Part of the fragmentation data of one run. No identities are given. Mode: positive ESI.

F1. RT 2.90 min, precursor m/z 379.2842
# large [above 10% of base peak]
43.0526 51.0181 135.0789 148.8479 151.1906 179.9062 220.7709 289.2732 349.8483 377.0689

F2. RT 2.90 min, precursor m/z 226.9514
# large [above 10% of base peak]
41.0402 41.0627 58.0261 83.0873 86.0425 90.9785 92.0114 119.0900 159.0849 196.8362

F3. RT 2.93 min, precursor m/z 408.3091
# large [above 10% of base peak]
81.0200 81.0495 93.9750 94.0287 136.0728 137.0757 178.1152 250.1810 327.2868
# small [below 10%]
70.9339 95.0338 133.9497 136.1190 164.1419 178.1684 193.1391 250.9868 253.0031 298.1295 305.7985 380.7425 397.1797

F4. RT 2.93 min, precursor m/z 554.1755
# large [above 10% of base peak]
73.0484 207.0285 223.0608 266.9960 281.0550 297.0810 355.0723
# small [below 10%]
83.0824 85.0678 95.0994 113.1286 147.0666 149.0443 207.0630 223.1392 223.2017 223.9063 267.0528 341.0197 355.2027 355.2896 355.7383 356.0729 371.1014 387.9860 393.3902 399.2090 450.9989

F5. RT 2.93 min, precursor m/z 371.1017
# large [above 10% of base peak]
73.0472 101.0757 266.9973 268.2570 281.0720
# small [below 10%]
73.0947 157.1614 166.1497 193.9533 237.9293 249.7244 250.9782 259.1240 268.3109 273.7066 281.1071 351.2465 351.9215

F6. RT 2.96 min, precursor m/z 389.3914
# large [above 10% of base peak]
92.0581 98.1008 150.1259 257.9432 271.1434 294.1317 297.3224 346.3430 372.3645 387.3529 389.3935
# small [below 10%]
49.0201 49.9051 83.0062 91.0498 92.0937 140.1013 150.1613 183.2252 210.1647 265.1239 271.8613 310.0517 364.8863 374.4166 387.1716

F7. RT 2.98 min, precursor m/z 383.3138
# large [above 10% of base peak]
69.0431 129.0809 141.0674 383.3133
# small [below 10%]
69.0692 98.1043 129.1210 133.1066 137.9275 166.1573 166.1877 199.8526 232.7483 254.1109 260.2527 299.7780 365.2603 369.3993 372.4523 377.2456

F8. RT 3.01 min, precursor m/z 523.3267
# large [above 10% of base peak]
59.0632 104.1069 168.9898 184.0703 339.4203 341.3068 365.2588 395.7552 403.2765 415.3810 441.3417 459.4306 463.3058 523.3302
# small [below 10%]
86.0026 108.9294 133.1103 178.1456 184.1290 193.7688 239.8041 320.2384 394.2112 402.3999 403.3298 403.3878 411.1423 458.1880

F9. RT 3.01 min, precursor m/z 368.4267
# large [above 10% of base peak]
43.0545 130.0588 200.2404 228.2632 368.4224
# small [below 10%]
44.0456 44.9047 44.9251 57.0727 62.0076 69.8974 71.0910 89.0603 146.1066 178.8113 218.1028 234.1623 279.8114 363.6589

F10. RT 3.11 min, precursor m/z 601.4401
# large [above 10% of base peak]
45.0323 71.0839 85.0984 89.0611 133.0834 177.1158 177.1367 309.1080
# small [below 10%]
57.0716 85.1213 89.1144 108.0592 113.1345 177.1801 179.1209 199.1227 226.2145 265.1600 265.2265 309.2342 320.2274 338.8802 464.3402 504.3043 530.8039 539.8407 554.0393 573.7342

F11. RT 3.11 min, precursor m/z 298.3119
# large [above 10% of base peak]
88.0764 172.2058 298.3137
# small [below 10%]
44.0526 57.0718 115.0067 140.0165 144.1838 158.1655 158.1973 199.1391 228.1053 252.9942 264.8888 278.7999

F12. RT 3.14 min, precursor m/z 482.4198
# large [above 10% of base peak]
45.0323 45.0652 57.0668 60.0839 80.9558 85.0256 85.0467 89.0616 123.0785 134.0962 175.1455 310.3173 341.2747 381.3119 408.1894 482.4151
# small [below 10%]
44.9088 88.0368 89.0831 134.1246 144.8388 147.8405 175.2045 269.1889 357.0731 381.3873 399.3843 439.1003

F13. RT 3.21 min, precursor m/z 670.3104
# large [above 10% of base peak]
541.1580 597.2240 653.2836
# small [below 10%]
42.9173 75.0489 99.0321 329.0920 385.1585 409.0471 542.1703 597.3448 597.5018 598.2408 652.7151 653.4069 653.4674 653.5297 654.2714

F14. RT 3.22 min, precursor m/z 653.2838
# large [above 10% of base peak]
541.1561 597.2227 598.2189 653.2812
# small [below 10%]
99.0733 147.1133 149.1221 159.0451 215.0683 239.0431 283.2734 313.9054 329.0929 336.2950 369.1790 405.2267 409.0667 424.3270 487.2831 488.9193 502.3630 524.2629 542.1726 581.5328 597.3903 598.3851 599.4137 618.5677

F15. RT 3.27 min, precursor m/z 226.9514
# large [above 10% of base peak]
52.9275 90.9769 91.0052 121.9518 146.0745 199.0814

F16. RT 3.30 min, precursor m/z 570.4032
# large [above 10% of base peak]
188.1524 247.9203 377.3398 401.3473 403.3541
# small [below 10%]
68.0891 113.0168 164.0386 177.9769 202.2061 221.0007 226.1788 284.3028 312.8733 330.3489 336.1373 370.8023 372.8381 379.1218 401.3956 417.4318 419.3432 499.3385 518.0190 547.2853 552.4721 552.9444

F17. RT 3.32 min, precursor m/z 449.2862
# large [above 10% of base peak]
80.9483 90.9783 97.1037 136.0979 173.1280 178.7821 307.3167 309.1319 329.0970 329.1497 329.2401 334.7279 350.2364 381.2822
# small [below 10%]
59.9536 154.9198 181.8288 188.1619 197.0283 215.2066 378.7191 446.0237

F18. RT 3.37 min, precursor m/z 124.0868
# large [above 10% of base peak]
42.0330 67.0267 80.0523 83.9208 94.9380

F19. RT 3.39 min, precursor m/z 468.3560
# large [above 10% of base peak]
45.0355 71.0847 186.0627 243.0267 258.0290 468.3628
# small [below 10%]
43.0186 45.0681 89.0603 106.9476 146.8571 169.0044 207.7568 227.9200 231.7963 233.7934 239.0128 258.0758 299.2744 344.2520 356.2700 367.1595 367.6685 388.9824 443.4687

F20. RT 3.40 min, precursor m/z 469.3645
# large [above 10% of base peak]
89.9696 91.0276 98.0675 186.0644 187.0692 220.2163 235.2049 235.8620 290.0947 306.2806 306.3323 361.3037 372.3534 397.6969 405.3624 433.3015 441.8604 449.4676 463.2556 469.3604

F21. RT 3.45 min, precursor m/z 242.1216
# large [above 10% of base peak]
106.0639 225.1010 242.1222
# small [below 10%]
50.0793 66.9515 87.8932 99.0765 106.1053 121.9139 138.0453 173.9311

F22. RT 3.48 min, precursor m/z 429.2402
# large [above 10% of base peak]
42.0000 45.9217 97.0999 112.9828 130.1312 134.8351 165.0928 166.0901 166.1124 166.9203 187.8064 212.0928 233.1531 283.0645 283.7704 286.0099 289.8302 309.3540 309.8372 310.8216 310.8621 320.7006 340.6993 355.4244 400.1705 414.0103 422.6583

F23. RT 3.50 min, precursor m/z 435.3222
# large [above 10% of base peak]
45.0448 94.0585 311.3008
# small [below 10%]
94.0787 128.1664 129.9787 170.0518 226.7943 237.2428 249.9301 272.0630 273.2839 309.7588 334.9272 363.8990 373.1178 385.8735 386.4481 389.0845 397.8128 415.2521

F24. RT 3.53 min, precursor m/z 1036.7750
# large [above 10% of base peak]
45.0354 1019.7409 1036.7749
# small [below 10%]
69.0185 73.0678 89.0562 89.0866 133.0776 157.0917 159.0959 177.1171 298.9866 341.3378 346.3123 350.7961 379.2245 453.5534 694.7981 705.3365 715.3760 737.9081 758.1097 795.7477 801.6333 887.6335 955.6103 1019.8632 1028.3615

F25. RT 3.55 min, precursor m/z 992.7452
# large [above 10% of base peak]
133.0864 385.3740 992.7404
# small [below 10%]
97.1012 117.0863 155.8597 201.1077 206.1878 219.1325 242.1226 274.0918 341.3295 424.7997 503.3903 519.7197 526.7607 543.7984 610.7302 697.1234 740.1255 767.0868 788.7590 908.3607 975.6898 975.8128 976.6568 979.0861 986.8661

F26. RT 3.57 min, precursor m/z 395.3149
# large [above 10% of base peak]
69.0490 69.0685 78.0205 143.9230 180.8702 375.2881 379.6600 395.3129
# small [below 10%]
54.0578 147.9680 205.0507 292.8705 307.3582

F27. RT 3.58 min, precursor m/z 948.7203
# large [above 10% of base peak]
87.0510 89.0608 133.0806 931.6707 948.7200
# small [below 10%]
45.9101 57.0718 73.0620 132.8683 139.9857 155.8759 177.1117 226.9676 265.1742 271.0159 279.2685 422.7434 517.3658 554.7394 597.9777 612.2279 649.8201 702.4252 747.4664 780.2678 883.8406 933.0408 942.1444

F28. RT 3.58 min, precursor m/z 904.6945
# large [above 10% of base peak]
45.0349 89.0594 177.1097 385.3776 887.6654 904.6989
# small [below 10%]
45.0585 85.1034 133.0831 153.1597 221.1277 223.1628 265.1685 266.0309 309.1846 341.3277 355.2203 430.0968 441.2785 443.2405 473.4240 478.4358 516.3329 562.1678 667.5466 688.2049 887.7817 891.1279

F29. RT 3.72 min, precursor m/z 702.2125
# large [above 10% of base peak]
73.0470 223.0641 266.9938 281.0514 297.0780 341.0215 355.0703 371.1014 429.0860 445.1140
# small [below 10%]
106.9954 149.0446 149.0721 223.1411 281.8900 282.9409 307.2137 342.0318 355.1744 355.2532 356.0700 371.2823 415.0215 426.3520 429.2304 430.0924 624.4603 700.0054

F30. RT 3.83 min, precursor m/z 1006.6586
# large [above 10% of base peak]
377.1920 525.2350 543.2541 599.3224 635.2478 653.2581 654.2485 655.3939 675.3354 691.3239 709.3259 731.4227 747.3575 765.3768 803.4248 821.4488 821.5307 822.4579 1006.6713
# small [below 10%]
487.2253 581.3085 607.3403 675.4075 709.5004 711.4409 787.4717 820.4159 877.5040

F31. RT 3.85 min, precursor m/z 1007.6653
# large [above 10% of base peak]
249.1098 259.1764 377.1865 487.1912 527.3083 543.2593 599.3317 635.2381 653.2658 653.3605 654.2662 691.3033 709.3243 710.3304 731.4275 747.3665 748.3757 765.3750 766.3733 767.3585 788.4875 803.4303 804.4387 821.4351 822.4517 878.4952 897.6000 1007.6661

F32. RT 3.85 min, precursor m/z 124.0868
# large [above 10% of base peak]
42.0340 42.0538 56.0504 80.0564 81.0566 83.0590
# small [below 10%]
72.9558 81.1148

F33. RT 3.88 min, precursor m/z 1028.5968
# large [above 10% of base peak]
1028.5944
# small [below 10%]
94.0326 144.0717 287.1693 287.3522 297.9840 343.7833 383.3613 385.4475 439.8345 506.5396 508.0921 537.6913 544.3162 604.1617 635.9401 651.9824 658.7224 673.6811 720.2430 724.0834 848.7253 920.5661 932.7820 996.3580 1005.9346 1021.8753 1024.5208

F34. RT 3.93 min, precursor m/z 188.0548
# large [above 10% of base peak]
80.9787 80.9985 93.0567 107.0623
# small [below 10%]
71.0485 98.9989 122.8437 141.0751 152.1810 159.1681 170.0441 173.9610

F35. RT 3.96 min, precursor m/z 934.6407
# large [above 10% of base peak]
415.1781 471.2315 527.3018 563.2423 581.2329 619.2837 637.2959 675.3505 693.3610 731.4175 749.4249 787.4924 899.6083 934.6431
# small [below 10%]
96.0681 160.0188 527.4041 583.3538 620.2921 639.4359 676.3481 694.3468 694.3966 732.4210 749.6135 805.4956 843.5587 862.5579

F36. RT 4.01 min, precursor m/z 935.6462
# large [above 10% of base peak]
204.1141 415.1825 471.2302 472.2466 527.2974 527.3473 528.3071 563.2145 564.2423 571.8601 581.2416 582.2346 583.3456 621.7436 637.2921 638.3051 675.3466 693.3567 693.4875 694.3762 731.4150 732.4131 749.4396 750.4279 758.7430 805.4629 900.6235 935.6508

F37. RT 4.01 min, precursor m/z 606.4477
# large [above 10% of base peak]
154.1291 177.0892 184.0764 238.0995 238.2402 322.1855 489.3741 499.9420 606.4498
# small [below 10%]
55.0033 109.9991 161.0653 179.7994 184.1134 185.0337 198.9601 217.9635 225.8002 237.9574 274.0630 304.2836 322.3461 345.0200 468.4498 508.7059 555.0149 559.8380

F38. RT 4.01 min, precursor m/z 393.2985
# large [above 10% of base peak]
75.0761 121.8377 164.8761 192.8980 230.0673 254.7953 284.0766 336.1178 336.1747 336.3372 356.2849 371.7758 386.7315 389.2906

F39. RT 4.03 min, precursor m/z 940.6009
# large [above 10% of base peak]
905.5081 940.6097
# small [below 10%]
42.9449 86.0285 160.1987 163.0052 176.7832 200.8364 219.1775 228.1714 253.0952 259.7444 360.9128 440.0146 463.7243 500.4811 506.3062 557.4204 613.1125 628.1094 725.9565 736.0976 747.0153 767.2583 784.3151 793.4462 818.5095 834.3878

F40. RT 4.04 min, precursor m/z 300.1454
# large [above 10% of base peak]
45.0277 57.0724 106.0624 106.1058 108.9702 109.0166 136.1121 208.0555 264.1247
# small [below 10%]
53.9048 78.8696 90.9783 134.1220 222.0955 248.9441 261.1375 282.1604 297.0920

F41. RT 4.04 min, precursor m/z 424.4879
# large [above 10% of base peak]
41.0345 59.0604 59.0867 90.9761 91.0194 91.0642 228.2518 239.1706 293.0440 325.0517 381.2825 392.0467
# small [below 10%]
60.0248 421.3845

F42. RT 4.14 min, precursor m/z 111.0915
# large [above 10% of base peak]
47.9558 56.0489 81.9287 96.0687 96.1047 103.1324

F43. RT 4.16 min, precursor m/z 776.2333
# large [above 10% of base peak]
223.0627 281.0501 297.0804 341.0097 355.0722 371.0997 429.0877 445.1278 503.1070
# small [below 10%]
73.0473 147.0850 149.0415 207.0240 221.0823 266.9962 302.0417 341.1361 355.1732 355.2505 355.9087 356.0649 415.0522 429.1839 467.1149 468.1220 519.2200 571.7393 573.0319

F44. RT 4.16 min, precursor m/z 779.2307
# large [above 10% of base peak]
149.0537 177.1057 209.0403 222.0778 223.0616 224.0610 225.0605 281.0419 282.0636 283.0420 342.0223 343.0169 355.0656 356.0757 357.0612 358.0587 371.0980 372.0934 372.2018 373.0978 374.0891 375.0414 430.0879 431.0885 432.0980 447.1076 505.1163 739.7489

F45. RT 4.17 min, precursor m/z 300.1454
# large [above 10% of base peak]
106.0635 106.0922 108.0445 108.0787 108.0962
# small [below 10%]
60.9676 71.0839 78.9003 85.8800 89.0547 106.1119 121.1034 137.0193 148.0989 159.1095 172.0510 236.0825 237.7619 240.0796 276.2637 276.7939 284.0506

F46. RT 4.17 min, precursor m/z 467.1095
# large [above 10% of base peak]
108.9290 128.1414 135.1277 140.8160 172.1110 199.9912 200.0216 202.0108 218.9396 239.1283 313.1046 318.6570 319.0740 334.9372 346.9149 381.7005 382.4224 390.1631 390.2188 403.1585 412.7974 459.8857

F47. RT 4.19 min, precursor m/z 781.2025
# large [above 10% of base peak]
73.0446 126.0068 171.1695 227.2823 258.7287 266.0330 300.0712 300.1104 312.3438 328.8263 359.0462 375.0901 376.3196 378.7751 431.0840 449.1027 474.5418 474.9384 507.1063 507.1488 554.1130 631.6970 653.1312 656.5718 686.7729 719.3017 756.5429 763.1219

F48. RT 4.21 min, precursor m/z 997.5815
# large [above 10% of base peak]
997.5817
# small [below 10%]
71.9141 115.9137 234.8920 242.9541 258.2651 284.1399 310.2347 346.6969 395.4406 406.0726 421.3018 447.5413 452.3907 512.6725 538.9067 594.1648 602.9645 633.2047 677.1287 802.4682 802.9890 807.1122 841.6552 942.3922 945.7609 977.1953 984.0303

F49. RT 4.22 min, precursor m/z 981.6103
# large [above 10% of base peak]
98.1264 121.8315 157.9892 167.7997 170.9489 227.9255 270.2819 286.1841 334.7226 390.8543 405.0273 419.7355 422.1156 433.0067 514.2083 534.0231 651.6057 706.2217 711.0383 762.6864 779.5446 802.5140 833.3828 880.3558 932.5935 951.2413 965.6483 981.6075

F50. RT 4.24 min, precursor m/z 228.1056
# large [above 10% of base peak]
55.0580 106.0630 168.0486 168.0731 186.0551 186.0847
# small [below 10%]
68.0465 106.1418 171.1998 207.8408

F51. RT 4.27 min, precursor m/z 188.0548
# large [above 10% of base peak]
51.0261 80.0475 88.9511 93.0574 106.0647 106.0933 152.0287 170.0448
# small [below 10%]
48.0758 55.9226 78.0356 80.0724 92.0477 93.1242 106.1254 121.1360 140.0204 147.9526 170.0753

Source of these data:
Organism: Canis lupus familiaris
Study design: Primary metabolites were profiled in dog gastrointestinal tract contents from four sites: duodenum, ileum, colon and rectum. Samples came from six dogs euthanized for unrelated reasons.
Method: LC-QTOF CSH column, positive mode, MS/MS
Material: ileum contents (pooled)
Project: Metabolomics Workbench ST000328 - GNPS - Primary metabolites at different points along dog gastrointestinal tract (CSH chromatography)
Accession: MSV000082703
